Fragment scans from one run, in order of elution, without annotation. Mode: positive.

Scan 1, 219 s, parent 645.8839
strong (>30%): 89.059 637.384 645.883
medium (5-30%): 90.064 133.084 144.074 175.103 177.111 188.106 210.114 221.137 232.128 254.146 265.167 296.685 309.194 320.181 409.144 481.260 527.813 559.318 626.385 634.891 635.388 635.906 637.872 638.371 641.335 643.254 643.407 643.903 643.997

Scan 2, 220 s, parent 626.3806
strong (>30%): 133.086 177.112 623.031
medium (5-30%): 87.042 89.058 131.068 221.137 243.154 265.165 622.033 623.874 624.033
weak (<5%): 102.067 117.090 124.080 134.087 155.099 175.099 178.115 199.128 222.142 227.929 243.942 245.937 267.950 287.947 289.942 351.957 394.975 486.297 541.010 542.009 559.021 615.362 623.347 624.377

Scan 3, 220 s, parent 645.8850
strong (>30%): 89.058 124.081 133.084 177.113 232.130 276.154 637.372 645.889
medium (5-30%): 80.054 87.042 131.076 144.079 159.103 176.103 177.092 188.105 193.051 199.123 210.118 221.139 243.155 264.161 268.065 287.154 295.694 345.282 399.152 463.248 467.090 635.413 637.875 643.250 643.399 643.924 644.015 644.252

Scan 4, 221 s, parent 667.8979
strong (>30%): 89.058 133.086 667.896
medium (5-30%): 102.066 144.076 166.092 174.878 175.089 177.109 188.105 193.048 221.137 237.084 239.158 339.209 395.890 396.245 564.950 615.356 616.931 620.546 656.909 658.379 659.374 659.879 659.933 660.390 665.410 665.921 666.348

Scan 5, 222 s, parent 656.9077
strong (>30%): 89.058 133.088 177.111 221.141 655.352
medium (5-30%): 87.041 103.037 124.080 133.056 147.102 166.089 188.103 199.129 241.221 243.149 265.161 274.188 276.155 287.147 295.161 299.176 322.727 325.138 341.754 342.142 355.156 423.231 428.005 437.286 500.597 504.286 572.161 617.345 645.669 654.342 656.912

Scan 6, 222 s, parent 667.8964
strong (>30%): 89.058 133.084 177.112 265.163 667.898
medium (5-30%): 80.057 102.066 103.040 126.055 134.089 155.099 161.122 164.112 172.100 175.099 193.047 199.123 210.112 221.137 237.076 240.111 243.148 254.136 261.136 298.170 352.706 380.229 525.310 525.741 598.881 602.961 622.033 655.365 659.396 660.393 666.383

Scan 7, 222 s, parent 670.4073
strong (>30%): 89.059 133.086 177.111 221.137
medium (5-30%): 87.042 117.090 124.080 132.980 134.088 146.094 155.094 178.112 186.116 199.128 243.151 265.163 307.172 310.198 332.219 353.220 393.088 439.208 442.306 485.298 503.307 509.453 551.344 626.413 631.278 659.390 659.849 660.325 667.331 667.850 667.907 668.386

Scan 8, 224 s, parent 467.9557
strong (>30%): 89.058 133.085
medium (5-30%): 80.055 87.040 102.067 108.090 120.078 134.090 144.074 146.104 151.095 155.098 160.042 166.089 168.105 175.097 177.111 181.069 187.113 187.142 188.104 199.125 215.135 219.100 220.128 232.135 254.923 262.991 271.155 277.080 349.260 445.030 453.269 454.308 459.288 466.260

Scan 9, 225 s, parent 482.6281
strong (>30%): 89.058 133.086 155.097 166.090 177.111
medium (5-30%): 80.053 87.042 102.065 111.074 124.080 134.085 144.075 146.094 168.105 175.096 178.115 188.101 199.126 210.117 212.132 221.137 232.129 243.152 254.144 265.151 276.157 283.174 309.189 327.201 468.275
weak (<5%): 231.101 437.244

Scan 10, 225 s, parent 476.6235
strong (>30%): 89.059 133.085 177.112
medium (5-30%): 80.053 87.042 90.063 102.066 124.081 132.066 144.075 146.094 154.096 155.100 164.103 166.089 168.106 175.090 188.099 199.122 221.138 259.112 474.339
weak (<5%): 81.052 87.010 128.069 156.103 195.112 233.783 236.146 243.152 243.818 254.140 262.978 356.202 401.872 473.913

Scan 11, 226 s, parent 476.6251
strong (>30%): 89.059 133.085 155.098 177.112
medium (5-30%): 80.054 87.047 102.066 117.087 124.080 131.069 132.062 134.088 146.093 161.119 166.091 168.107 190.119 199.123 210.116 221.139 233.789 265.167 298.188 474.352
weak (<5%): 88.936 120.076 142.108 153.080 175.086 178.116 188.106 207.124 225.859 328.663 361.193 415.249

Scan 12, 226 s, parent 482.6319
strong (>30%): 89.060 133.085 166.089 177.111 243.155
medium (5-30%): 80.052 87.043 90.061 103.042 116.069 124.080 125.083 142.096 144.078 146.099 155.097 161.119 164.112 173.080 184.167 188.102 199.829 210.119 221.139 223.127 232.125 235.798 261.124 266.163 271.016 287.171 349.184 371.225 393.214 476.949 479.256

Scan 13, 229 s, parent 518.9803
strong (>30%): 89.058 102.067 133.085 177.112
medium (5-30%): 87.043 90.063 117.089 124.078 133.050 134.088 137.068 144.023 146.094 147.038 155.100 164.104 166.091 168.054 168.105 178.114 188.101 199.130 210.115 221.139 254.144 261.131 265.158 313.840 383.196 415.249 480.130
weak (<5%): 80.052 119.087 197.135 209.102 279.086

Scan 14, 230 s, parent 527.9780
strong (>30%): 89.057 133.085 177.112
medium (5-30%): 80.054 82.022 87.043 102.066 124.081 131.065 134.090 144.078 146.092 155.099 166.090 168.104 173.078 188.103 199.125 210.117 212.132 215.134 221.141 232.132 243.145 254.160 263.152 265.163 277.092 437.228 481.262 507.342
weak (<5%): 117.088 179.122 193.074 393.204 525.816

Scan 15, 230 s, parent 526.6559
strong (>30%): 89.061 102.067 124.080 133.085 177.112 188.103 221.139
medium (5-30%): 80.054 87.047 90.063 111.071 117.089 144.079 146.092 155.095 166.088 178.116 199.120 200.131 217.109 222.139 232.127 236.182 241.154 243.155 261.142 262.136 265.171 296.063 309.163 309.186 320.186 391.745 450.323 524.203 524.742

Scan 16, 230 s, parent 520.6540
strong (>30%): 89.058 102.067 124.081 133.084 177.111
medium (5-30%): 80.054 83.048 87.044 90.063 115.959 117.092 132.067 146.092 155.098 157.882 160.041 161.114 164.102 166.096 168.104 175.097 178.110 188.098 199.125 210.121 219.105 221.136 239.124 243.153 283.175 309.185 345.870 504.238 504.310 517.360 517.938

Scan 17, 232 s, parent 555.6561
strong (>30%): 89.058 133.086 177.113 221.135
medium (5-30%): 80.053 124.080 131.071 144.077 155.099 188.106 199.128 211.122 215.128 222.137 243.153 254.138 254.823 257.815 259.200 265.166 285.141 287.141 298.169 300.852 309.180 450.195 475.671 479.275 500.722 535.969 549.982

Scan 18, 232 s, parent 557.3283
strong (>30%): 89.058 124.080 133.085 146.092 166.089 177.113 188.101 210.117
medium (5-30%): 117.092 143.073 144.078 155.097 168.105 173.079 199.102 199.125 203.083 221.138 243.152 254.141 265.167 269.113 276.103 283.176 287.180 291.190 301.845 364.218 375.203 416.107 432.284 481.270 539.864 550.312 555.312 555.659

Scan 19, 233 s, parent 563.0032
strong (>30%): 89.059 133.085 177.112
medium (5-30%): 80.054 124.081 131.068 134.085 144.074 166.086 175.102 177.055 178.117 188.106 202.121 210.120 219.782 221.118 221.150 232.126 235.794 239.154 241.121 265.164 395.146 435.227 471.258 502.247 506.446 533.303 552.789 557.608 560.871 561.296 561.343

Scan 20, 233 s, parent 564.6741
strong (>30%): 89.058 124.081 133.086 177.113 221.139
medium (5-30%): 102.067 131.073 146.094 155.102 164.100 166.089 168.108 188.104 191.795 199.124 210.117 232.128 234.135 243.152 248.797 265.168 280.185 562.302
weak (<5%): 125.084 133.977 144.076 171.102 206.779 244.138 251.082 277.810 285.821 390.241 459.274 556.821 561.291

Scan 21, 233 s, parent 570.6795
strong (>30%): 89.058 133.085 177.112 188.107
medium (5-30%): 80.051 87.042 90.061 102.067 124.081 142.088 144.078 158.090 164.103 166.089 179.115 184.082 199.123 213.802 221.140 222.136 232.138 243.146 243.810 253.142 266.167 294.855 309.170 323.842 347.189 349.746 426.227 527.838 563.341 567.415 567.952

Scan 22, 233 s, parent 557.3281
strong (>30%): 89.057 133.085 146.093 177.113
medium (5-30%): 87.043 90.061 99.987 102.066 155.098 161.116 162.086 166.091 177.064 187.094 188.104 211.119 212.116 221.138 232.129 243.142 250.805 255.143 265.167 266.012 281.159 283.172 297.144 304.229 309.195 319.163 387.220 389.702 392.189 408.196 426.190 529.342

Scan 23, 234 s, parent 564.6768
strong (>30%): 89.057 133.084 155.102 177.112 221.139
medium (5-30%): 90.060 91.071 102.066 117.088 124.080 144.078 146.092 166.087 168.107 171.108 175.097 178.114 199.126 234.146 239.149 243.148 265.192 283.173 295.226 295.696 301.842 327.155 460.218 485.307 530.997 561.234 561.304
weak (<5%): 80.055 103.068 257.088 279.819

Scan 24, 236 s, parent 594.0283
strong (>30%): 89.056 133.086 177.114
medium (5-30%): 80.053 87.046 102.064 124.078 133.035 155.096 157.084 165.080 173.079 185.125 190.131 199.125 219.115 221.133 223.152 232.126 239.111 242.149 243.148 254.148 257.823 259.156 265.160 280.069 309.198 325.135 344.182 412.155 529.319 570.310 591.323 591.650 592.010

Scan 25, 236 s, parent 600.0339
strong (>30%): 89.059 177.112
medium (5-30%): 129.055 133.084 151.067 151.986 155.098 166.091 168.106 193.108 199.124 199.177 210.115 211.123 221.143 227.120 240.764 248.937 276.154 287.150 298.174 301.843 303.105 311.186 316.075 317.346 334.990 343.199 364.215 370.007 397.198 463.202 481.254 504.975 541.244 595.002

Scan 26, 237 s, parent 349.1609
strong (>30%): 349.166
medium (5-30%): 83.044 91.053 121.104 144.104 146.112 153.087 159.010 167.106 173.048 177.084 190.916 191.153 194.055 205.114 209.072 212.986 226.157 237.085 247.098 249.019 255.015 255.131 264.991 271.137 273.163 275.192 289.145 295.224 310.022 312.236 313.227 316.172 318.117 329.206 347.182

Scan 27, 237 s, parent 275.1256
strong (>30%): 275.125
medium (5-30%): 107.068 116.933 134.069 175.120 179.126 180.154 183.081 185.026 194.130 199.139 213.156 215.113 225.044 249.072 251.093 253.037 256.212 260.037 268.894 271.043
weak (<5%): 135.082 201.002

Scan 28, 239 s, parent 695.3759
strong (>30%): 695.383
medium (5-30%): 115.994 118.062 130.067 134.086 136.921 141.072 143.003 177.107 221.150 238.167 245.158 251.108 262.144 295.094 295.192 307.080 328.158 369.047 417.805 424.072 425.165 425.220 430.256 507.278 519.177 530.290 617.395 622.583 638.670 656.063 659.366 675.218 683.871 691.430 693.391

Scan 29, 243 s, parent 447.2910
strong (>30%): 447.292
medium (5-30%): 428.320 430.340
weak (<5%): 85.963 136.923 141.091 146.060 161.131 174.080 175.144 191.089 194.105 208.116 221.140 222.152 256.949 275.089 286.175 300.151 320.175 320.309 331.212 346.217 349.135 353.251 384.215 389.161 411.191 415.165 429.302 429.361 431.338 444.477 445.234 445.271 445.304

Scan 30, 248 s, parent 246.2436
strong (>30%): 246.240
medium (5-30%): 84.960 88.075 123.084 124.086 167.175 173.016 183.049 200.195 204.099 207.058 228.224 229.125

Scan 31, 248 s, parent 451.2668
strong (>30%): 451.266
medium (5-30%): 147.119 217.035 277.106 287.043 287.200 339.141 423.111 431.319 448.310
weak (<5%): 85.063 89.022 161.096 166.092 172.135 173.094 180.996 209.158 211.148 273.144 296.997 306.145 311.873 329.115 331.169 372.831 381.144 391.226 399.270 403.008 406.105 407.137 413.315 428.353 430.241 431.273

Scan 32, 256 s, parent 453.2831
strong (>30%): 453.283
medium (5-30%): 135.044 155.110 175.114 203.139 212.996 219.045 222.891 231.060 248.191 251.076 275.225 303.142 310.125 312.142 315.213 318.164 321.093 323.195 366.170 367.178 384.306 387.114 390.161 390.320 391.252 393.273 394.266 396.197 401.220 407.327 411.226 420.326 437.331 438.322 451.270

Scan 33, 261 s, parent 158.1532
strong (>30%): 158.155
medium (5-30%): 119.947 133.964 153.955

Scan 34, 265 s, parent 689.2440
strong (>30%): 689.238
medium (5-30%): 115.074 135.001 140.109 145.079 149.097 168.112 180.058 212.053 212.129 228.178 253.117 257.105 271.133 290.073 299.115 301.213 310.201 321.154 327.169 353.099 451.279 464.225 489.193 492.234 495.137 504.246 517.724 526.831 549.846 641.084 652.981 659.377 663.017 666.989 669.095

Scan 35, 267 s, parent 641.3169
strong (>30%): 301.154 516.231 641.315
medium (5-30%): 80.055 87.043 89.061 102.054 162.137 186.086 199.126 212.112 212.139 219.083 270.144 288.140 329.153 343.149 364.028 429.165 430.171 431.204 484.138 498.070 517.233 528.334 551.298 559.313 567.081 580.682 581.209 594.995 611.254 621.405 637.345 639.195 639.294

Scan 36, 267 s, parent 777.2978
strong (>30%): 777.295
medium (5-30%): 100.945 129.071 193.054 207.121 237.072 287.126 299.004 301.086 304.176 307.240 341.152 406.924 411.273 470.532 513.127 563.650 592.213 595.950 740.774 742.905 756.311 757.344 762.845 769.678 773.392 774.341
weak (<5%): 133.084 215.029 317.083 365.151 484.256 491.174 575.246 583.965 680.479

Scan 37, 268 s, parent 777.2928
strong (>30%): 777.298
medium (5-30%): 89.059 170.999 193.046 215.033 323.139 387.100 609.275 743.188 773.342 774.350 774.393
weak (<5%): 154.937 195.053 239.118 284.197 310.125 314.266 341.068 360.092 368.134 385.217 392.179 395.194 413.272 490.244 506.543 551.061 593.949 601.172 641.118 663.454 709.198 724.360 760.455 771.305

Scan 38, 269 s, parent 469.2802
strong (>30%): 182.054 195.064 295.148 469.279
medium (5-30%): 115.075 121.104 136.056 137.058 142.075 149.133 171.119 177.117 181.123 213.109 214.140 240.985 293.205 296.155 296.932 306.171 314.169 321.089 321.171 350.273 377.203 381.189 412.169 424.325 435.276 449.916 461.275 462.139 466.680 467.098 467.248 467.342

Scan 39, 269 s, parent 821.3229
strong (>30%): 821.323
medium (5-30%): 83.045 177.112 195.104 199.103 208.063 217.192 265.148 280.334 315.230 386.100 427.382 435.175 464.190 564.268 693.273 780.670 818.615 819.079
weak (<5%): 216.032 257.125 302.949 306.238 379.178 383.097 385.101 414.128 415.037 505.583 524.272 559.005 633.721 801.001 809.345 817.363 818.379

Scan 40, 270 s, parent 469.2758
strong (>30%): 469.279
medium (5-30%): 86.100 105.051 108.091 118.087 119.091 163.117 171.076 173.094 182.055 195.063 210.118 223.033 256.121 266.182 295.015 321.165 353.197 366.970 371.205 381.185 392.273 395.215 435.268 447.179 450.270 450.311 454.288 467.278
weak (<5%): 85.063 171.113 196.065 310.273 354.225 439.116 462.180

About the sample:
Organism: Homo sapiens
Instrument: maXis
Study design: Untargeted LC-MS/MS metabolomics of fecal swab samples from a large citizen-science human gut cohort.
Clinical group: unhealthy (not otherwise specified)
Material: feces
Extract: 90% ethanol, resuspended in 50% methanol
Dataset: AmericanGut3K dataset
Repository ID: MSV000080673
